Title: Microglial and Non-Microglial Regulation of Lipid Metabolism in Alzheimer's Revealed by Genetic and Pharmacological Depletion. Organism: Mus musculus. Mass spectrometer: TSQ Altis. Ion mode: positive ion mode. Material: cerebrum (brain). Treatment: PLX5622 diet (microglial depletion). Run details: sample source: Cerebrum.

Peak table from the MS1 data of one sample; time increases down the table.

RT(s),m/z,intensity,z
4,930.3,2.3e4,-
5,569.6,6.7e4,-
5,715.7,4.7e4,-
5,927.4,1.9e4,-
6,612.0,6.6e4,-
6,665.2,6.3e4,-
6,855.6,5.2e4,-
6,902.2,4.2e4,-
6,869.7,3.5e4,-
6,602.7,3.4e4,-
6,974.6,2.2e4,-
6,949.2,2.1e4,-
7,599.3,6.1e4,-
7,905.6,1.9e4,-
7,960.3,1.5e4,-
8,584.5,6.3e4,-
8,535.0,3.8e4,-
8,931.8,1.7e4,-
8,945.1,1.5e4,-
8,995.0,1.0e4,-
9,846.2,4.2e4,-
9,595.8,4.1e4,-
9,975.8,2.2e4,-
9,934.2,1.7e4,-
10,529.1,4.8e4,-
10,711.6,3.7e4,-
10,900.3,2.3e4,-
10,918.4,2.1e4,-
10,929.0,8.2e3,-
11,668.0,5.2e4,-
11,569.0,4.8e4,-
11,846.8,4.7e4,-
11,538.5,2.9e4,-
11,575.6,2.5e4,-
11,885.2,1.3e4,-
12,621.0,4.3e4,-
12,973.6,2.4e4,-
12,535.7,2.3e4,-
12,963.5,1.9e4,-
12,944.3,1.4e4,-
12,987.8,1.2e4,-
13,946.7,1.7e4,-
13,929.8,1.0e4,-
13,993.1,1.0e4,-
14,602.2,3.2e4,-
53,966.1,2.3e5,-
54,996.0,2.3e5,-
54,928.8,2.1e5,-
54,912.3,2.0e5,-
55,664.6,2.4e5,-
55,534.0,2.3e5,-
55,928.0,2.1e5,-
55,988.2,2.1e5,-
55,962.1,1.9e5,-
56,878.0,2.5e5,-
56,938.3,2.1e5,-
56,937.1,1.9e5,-
56,985.1,1.9e5,-
57,607.0,2.2e5,-
57,511.8,2.0e5,-
59,577.9,2.3e5,-
59,867.9,2.3e5,-
59,936.3,2.1e5,-
59,982.1,1.7e5,-
60,616.6,2.5e5,-
60,978.0,2.4e5,-
301,609.0,2.4e5,-
301,869.0,2.2e5,-
302,992.0,2.4e5,-
302,923.1,2.3e5,-
302,940.0,1.9e5,-
303,880.3,2.5e5,-
303,944.0,2.2e5,-
303,997.1,1.9e5,-
304,632.2,1.8e5,-
305,905.1,2.3e5,-
305,991.0,2.2e5,-
305,989.4,2.1e5,-
305,628.2,2.0e5,-
305,688.9,2.5e5,-
305,910.0,2.5e5,-
305,998.3,1.9e5,-
305,626.5,1.9e5,-
306,729.8,2.4e5,-
306,978.3,1.8e5,-
306,876.0,1.7e5,-
307,924.1,2.2e5,-
307,955.9,2.2e5,-
308,716.9,2.5e5,-
308,947.3,2.3e5,-
308,985.9,2.2e5,1
308,931.9,2.2e5,-
308,648.3,2.0e5,-
309,619.4,2.3e5,-
309,615.9,2.1e5,-
309,939.8,2.0e5,-
309,658.0,1.4e5,-
309,991.6,2.5e5,-
309,918.1,2.5e5,-
309,652.7,2.4e5,-
309,981.7,2.2e5,-
309,617.1,2.2e5,1
310,984.8,2.5e5,-
310,979.8,2.2e5,-
310,608.6,1.2e5,-
311,889.1,2.5e5,-
311,946.2,2.3e5,-
311,958.0,2.2e5,-
312,603.1,2.2e5,-
312,638.7,2.2e5,-
312,604.7,2.1e5,-
312,961.2,2.1e5,-
312,703.8,1.6e5,-
313,988.4,2.5e5,-
313,952.7,2.4e5,-
313,969.7,2.3e5,-
313,903.6,2.2e5,-
313,920.2,2.2e5,-
313,924.0,1.7e5,-
313,966.7,1.6e5,-
313,872.3,2.4e5,-
313,959.3,2.1e5,-
313,975.9,2.0e5,-
314,671.7,2.3e5,-
314,660.4,2.3e5,-
314,649.9,2.2e5,-
314,626.9,2.1e5,-
314,979.0,1.9e5,-
316,971.9,2.5e5,-
316,904.1,2.5e5,-
316,971.3,2.5e5,-
316,873.2,2.3e5,-
316,666.8,2.3e5,-
317,951.0,2.2e5,-
317,622.5,2.2e5,-
317,987.0,2.1e5,-
317,921.3,2.5e5,-
317,986.7,2.4e5,-
317,933.4,2.4e5,-
317,974.7,2.3e5,-
317,641.8,2.3e5,-
317,604.0,2.3e5,-
317,967.2,2.2e5,-
317,945.2,2.2e5,-
317,678.8,2.0e5,-
318,628.7,2.2e5,-
318,937.8,2.2e5,-
318,614.2,1.6e5,-
319,925.0,2.2e5,-
319,665.8,1.9e5,-
320,953.6,2.5e5,-
320,648.0,2.4e5,-
320,893.2,2.4e5,-
320,931.1,2.2e5,-
320,612.3,1.9e5,-
321,927.3,2.5e5,-
321,678.1,2.4e5,-
321,948.1,2.4e5,-
321,992.4,2.3e5,-
321,917.0,2.3e5,-
321,941.1,2.1e5,-
321,950.0,2.1e5,-
321,955.0,1.8e5,-
322,637.7,2.3e5,-
322,903.3,2.2e5,-
322,924.8,2.2e5,-
323,872.2,2.5e5,-
323,997.2,2.2e5,-
323,620.2,2.0e5,-
324,624.7,2.3e5,-
324,994.2,2.1e5,1
324,644.3,2.0e5,-
325,939.8,2.0e5,-
325,927.6,2.5e5,-
325,922.9,2.4e5,-
326,891.3,2.5e5,-
326,663.1,2.3e5,-
327,618.9,2.5e5,-
327,646.2,2.5e5,-
327,973.8,2.3e5,-
327,926.9,2.1e5,-
327,966.8,2.1e5,-
327,972.9,2.1e5,-
327,896.9,2.0e5,-
327,608.6,1.7e5,-
328,902.1,2.3e5,-
328,937.9,2.1e5,-
328,985.9,2.0e5,-
329,662.4,2.1e5,-
329,664.5,1.9e5,-
329,640.9,2.2e5,-
330,977.4,2.2e5,-
330,881.0,2.2e5,-
331,662.1,2.2e5,-
332,920.0,2.1e5,-
333,938.4,2.5e5,-
333,927.5,2.5e5,-
333,617.2,2.4e5,-
333,703.1,2.3e5,-
333,962.2,2.2e5,-
